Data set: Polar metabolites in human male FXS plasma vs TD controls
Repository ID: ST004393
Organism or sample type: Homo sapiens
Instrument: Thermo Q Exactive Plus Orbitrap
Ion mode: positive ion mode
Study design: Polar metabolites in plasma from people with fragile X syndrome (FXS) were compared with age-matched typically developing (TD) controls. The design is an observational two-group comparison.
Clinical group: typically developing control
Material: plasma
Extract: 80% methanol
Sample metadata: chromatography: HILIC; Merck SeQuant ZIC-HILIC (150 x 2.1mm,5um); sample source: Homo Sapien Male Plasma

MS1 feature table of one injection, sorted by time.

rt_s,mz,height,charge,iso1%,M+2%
466,301.001,1.9e5,-,-,-
466,118.091,1.5e5,-,-,-
466,210.123,1.5e5,-,-,-
466,277.061,1.3e5,-,-,-
466,228.134,1.2e5,-,-,-
466,204.179,1.2e5,-,-,-
466,198.043,1.0e5,-,-,-
466,121.076,1.0e5,-,-,-
466,106.069,8.6e4,-,-,-
466,234.133,8.5e4,-,-,-
466,164.128,7.9e4,-,-,-
466,199.056,7.9e4,-,-,-
467,158.129,4.6e5,-,-,-
467,156.069,4.6e5,-,-,-
467,142.097,2.8e5,-,-,-
467,197.128,2.0e5,-,-,-
467,200.040,1.7e5,-,-,-
467,231.145,1.6e5,-,-,-
467,318.987,1.5e5,-,-,-
467,189.160,1.1e5,-,-,-
467,174.102,1.1e5,-,-,-
467,231.181,1.1e5,-,-,-
467,254.149,1.0e5,-,-,-
467,184.144,9.2e4,-,-,-
469,182.092,2.4e5,-,-,-
469,948.603,2.1e5,-,-,-
469,183.113,2.0e5,-,-,-
469,962.831,1.1e5,-,-,-
469,234.123,1.1e5,-,-,-
469,219.079,9.4e4,-,-,-
469,209.149,9.1e4,-,-,-
470,111.068,4.6e5,-,-,-
470,81.045,4.1e5,-,-,-
470,194.032,3.3e5,-,-,-
470,198.123,1.9e5,-,-,-
470,234.054,1.7e5,-,-,-
470,191.081,1.3e5,-,-,-
470,266.171,8.5e4,-,-,-
470,249.144,8.4e4,-,-,-
470,180.077,8.0e4,-,-,-
470,248.160,7.8e4,-,-,-
470,158.040,7.4e4,-,-,-
472,85.076,3.2e5,-,-,-
472,251.054,2.1e5,-,-,-
472,161.093,2.0e5,-,-,-
472,175.086,1.2e5,-,-,-
472,963.054,1.1e5,-,-,-
472,215.139,9.5e4,-,-,-
472,253.147,8.1e4,-,-,-
473,190.097,4.7e5,-,-,-
473,154.097,4.6e5,-,-,-
473,198.087,3.8e5,-,-,-
473,170.129,3.2e5,-,-,-
473,176.118,3.0e5,-,-,-
473,139.086,2.8e5,-,-,-
473,192.113,2.5e5,-,-,-
473,110.067,2.5e5,-,-,-
473,267.155,2.3e5,-,-,-
473,218.092,2.2e5,-,-,-
473,223.165,2.2e5,-,-,-
473,136.087,2.0e5,-,-,-
473,166.134,1.9e5,-,-,-
473,168.113,1.8e5,-,-,-
473,149.128,1.7e5,-,-,-
473,300.118,1.7e5,-,-,-
473,166.086,1.6e5,-,-,-
473,196.108,1.5e5,-,-,-
473,152.082,1.4e5,-,-,-
473,127.106,1.4e5,-,-,-
473,256.129,1.4e5,-,-,-
473,204.113,1.3e5,-,-,-
473,264.097,1.3e5,-,-,-
473,190.050,1.2e5,-,-,-
473,339.373,1.1e5,-,-,-
473,120.091,1.0e5,-,-,-
473,163.144,9.9e4,-,-,-
475,148.087,4.5e5,-,-,-
475,82.053,3.2e5,-,-,-
475,184.079,2.8e5,-,-,-
475,116.072,2.3e5,-,-,-
475,247.106,2.3e5,-,-,-
475,132.149,2.1e5,-,-,-
475,282.108,2.0e5,-,-,-
475,156.089,1.9e5,-,-,-
475,156.113,1.8e5,-,-,-
475,232.040,1.8e5,-,-,-
475,155.045,1.7e5,-,-,-
475,192.076,1.6e5,-,-,-
475,189.113,1.6e5,-,-,-
475,119.118,1.4e5,-,-,-
475,162.102,1.3e5,-,-,-
475,124.076,1.2e5,-,-,-
475,210.087,1.2e5,-,-,-
475,164.092,1.1e5,-,-,-
475,174.160,9.1e4,-,-,-
475,184.097,9.1e4,-,-,-
475,118.065,8.9e4,-,-,-
476,250.176,1.8e5,-,-,-
476,141.066,1.8e5,-,-,-
476,123.092,1.7e5,-,-,-
476,156.066,1.6e5,-,-,-
476,367.164,1.4e5,-,-,-
476,209.033,1.3e5,-,-,-
476,106.099,1.2e5,-,-,-
476,319.132,1.1e5,-,-,-
476,367.065,9.7e4,-,-,-
476,183.160,9.2e4,-,-,-
476,268.096,7.6e4,-,-,-
477,239.160,1.6e5,-,-,-
477,200.058,1.3e5,-,-,-
477,124.041,1.1e5,-,-,-
477,203.139,1.1e5,-,-,-
477,151.096,9.4e4,-,-,-
477,405.199,9.0e4,-,-,-
477,204.086,8.3e4,-,-,-
479,220.557,3.1e5,-,-,-
479,140.002,2.8e5,-,-,-
479,194.077,1.7e5,-,-,-
479,216.066,1.7e5,-,-,-
479,175.049,1.4e5,-,-,-
479,122.071,1.0e5,-,-,-
479,168.149,7.6e4,-,-,-
480,162.076,4.5e5,-,-,-
480,116.107,4.1e5,-,-,-
480,343.164,2.2e5,-,-,-
480,248.233,1.7e5,-,-,-
480,385.003,1.6e5,-,-,-
480,274.139,1.6e5,-,-,-
480,172.045,1.5e5,-,-,-
480,244.079,1.5e5,-,-,-
480,307.026,1.5e5,-,-,-
480,94.062,1.4e5,-,-,-
480,213.072,1.3e5,-,-,-
480,168.032,1.1e5,-,-,-
480,143.019,1.0e5,-,-,-
482,170.032,4.3e5,-,-,-
482,965.824,3.6e5,-,-,-
482,229.129,3.4e5,-,-,-
482,252.048,2.9e5,-,-,-
482,255.155,2.8e5,-,-,-
482,151.039,2.2e5,-,-,-
482,264.119,1.9e5,-,-,-
482,152.022,1.8e5,-,-,-
482,290.075,1.8e5,-,-,-
482,186.106,1.5e5,-,-,-
482,184.108,1.5e5,-,-,-
482,315.107,1.4e5,-,-,-
482,124.024,1.4e5,-,-,-
482,238.176,1.2e5,-,-,-
482,292.186,9.2e4,-,-,-
483,130.063,4.8e5,-,-,-
483,391.101,4.0e5,-,-,-
483,165.051,3.9e5,-,-,-
483,345.060,3.6e5,-,-,-
483,180.087,2.3e5,-,-,-
483,181.028,2.3e5,-,-,-
483,972.047,1.9e5,-,-,-
483,184.045,1.8e5,-,-,-
483,348.070,1.7e5,-,-,-
483,131.081,1.7e5,-,-,-
483,88.095,1.4e5,-,-,-
483,154.086,1.2e5,-,-,-
485,203.102,3.9e5,-,-,-
485,146.165,3.5e5,-,-,-
485,107.061,3.1e5,-,-,-
485,986.054,3.0e5,-,-,-
485,225.144,2.7e5,-,-,-
485,144.065,2.5e5,-,-,-
485,183.047,2.4e5,-,-,-
485,985.941,1.4e5,-,-,-
485,198.097,1.1e5,-,-,-
485,203.223,9.7e4,-,-,-
485,118.065,8.8e4,-,-,-
486,217.129,4.3e5,-,-,-
486,358.218,2.7e5,-,-,-
486,307.113,2.6e5,-,-,-
486,268.186,2.4e5,-,-,-
486,146.980,2.2e5,-,-,-
486,971.936,1.9e5,-,-,-
486,365.086,1.7e5,-,-,-
486,129.053,1.7e5,-,-,-
486,118.134,1.6e5,-,-,-
486,349.109,1.2e5,-,-,-
487,965.490,4.5e5,1,26,-
487,979.385,3.3e5,-,-,-
487,971.824,1.5e5,-,-,-
487,148.004,1.2e5,-,-,-
487,129.055,8.9e4,-,-,-
489,979.497,4.8e5,-,-,-
489,980.164,4.1e5,-,-,-
489,315.114,3.3e5,-,-,-
489,331.092,2.8e5,-,-,-
489,174.127,1.7e5,-,-,-
489,209.149,1.3e5,-,-,-
489,195.133,1.3e5,-,-,-
489,166.134,1.3e5,-,-,-
489,147.133,1.3e5,-,-,-
489,129.139,1.2e5,-,-,-
489,188.139,1.2e5,-,-,-
490,965.379,4.8e5,3,138,-
